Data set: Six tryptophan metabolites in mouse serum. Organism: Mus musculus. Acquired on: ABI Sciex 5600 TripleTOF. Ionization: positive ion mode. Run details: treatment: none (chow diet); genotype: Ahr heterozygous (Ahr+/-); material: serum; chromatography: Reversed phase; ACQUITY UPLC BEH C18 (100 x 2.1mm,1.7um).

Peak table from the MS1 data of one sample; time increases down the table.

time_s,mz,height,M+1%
1119,143.958,2.7e2,-
1122,879.564,6.3e2,-
1122,840.632,5.2e2,-
1122,811.091,4.7e2,-
1122,379.315,4.0e2,-
1122,394.337,4.0e2,-
1122,422.770,3.9e2,-
1122,830.613,3.7e2,-
1122,433.801,3.2e2,-
1122,243.884,3.1e2,-
1122,744.577,2.6e2,-
1122,524.296,2.6e2,-
1124,661.308,9.1e2,-
1124,852.544,5.1e2,-
1124,435.273,4.6e2,-
1124,392.334,3.5e2,-
1124,927.719,3.2e2,-
1124,607.561,3.0e2,-
1124,797.768,3.0e2,-
1124,533.357,2.8e2,-
1124,712.607,2.7e2,-
1124,370.304,2.5e2,-
1124,402.810,2.4e2,-
1124,437.307,2.3e2,-
1124,843.579,2.2e2,-
1127,426.318,9.2e2,-
1127,894.598,7.6e2,67
1127,804.603,7.4e2,-
1127,846.549,6.0e2,74
1127,686.438,5.1e2,-
1127,414.286,4.9e2,-
1127,718.564,4.7e2,-
1127,673.524,4.4e2,-
1127,865.587,4.3e2,-
1127,708.510,4.1e2,-
1127,829.604,3.9e2,-
1127,776.557,3.7e2,-
1127,872.938,3.5e2,-
1127,665.507,3.5e2,-
1127,815.562,3.4e2,-
1127,831.581,3.2e2,-
1127,747.566,3.0e2,-
1127,871.545,2.4e2,-
1127,842.105,1.8e2,-
1129,785.603,9.7e2,-
1129,745.591,6.6e2,-
1129,401.341,5.2e2,-
1129,907.567,5.0e2,-
1129,838.546,4.6e2,-
1129,863.632,4.3e2,-
1129,753.516,4.2e2,-
1129,353.157,4.1e2,-
1129,752.563,3.6e2,-
1129,880.567,3.5e2,-
1129,814.556,3.5e2,-
1129,643.524,3.2e2,-
1129,757.588,3.2e2,-
1129,731.597,2.9e2,-
1129,493.387,2.9e2,-
1129,136.111,1.9e2,-
1132,878.573,7.9e2,-
1132,798.563,5.7e2,-
1132,892.553,4.2e2,-
1132,751.568,4.1e2,-
1132,600.916,4.1e2,-
1132,831.565,3.2e2,-
1132,820.590,3.1e2,-
1132,822.552,3.1e2,-
1134,198.126,5.6e2,-
1134,823.635,5.0e2,-
1134,184.072,3.9e2,-
1134,366.140,3.0e2,-
1137,743.576,4.4e2,-
1137,688.553,4.3e2,-
1137,774.629,4.0e2,-
1137,830.557,3.4e2,-
1137,421.273,3.3e2,-
1137,870.545,3.3e2,-
1137,421.774,3.2e2,-
1137,775.570,2.9e2,-
1137,487.358,2.3e2,-
1137,405.794,2.2e2,-
1140,752.520,5.0e2,-
1140,808.576,4.8e2,51
1140,726.467,4.4e2,73
1140,766.534,4.0e2,-
1140,481.264,3.0e2,-
1140,363.183,2.7e2,-
1142,269.247,4.9e2,-
1142,868.550,4.1e2,-
1142,795.602,4.0e2,-
1142,821.950,3.5e2,-
1142,848.636,3.0e2,-
1142,399.844,2.9e2,-
1142,746.560,2.7e2,-
1142,421.232,2.6e2,-
1145,356.293,1.0e3,49
1145,425.785,8.4e2,43
1145,343.285,8.1e2,50
1145,426.818,5.3e2,-
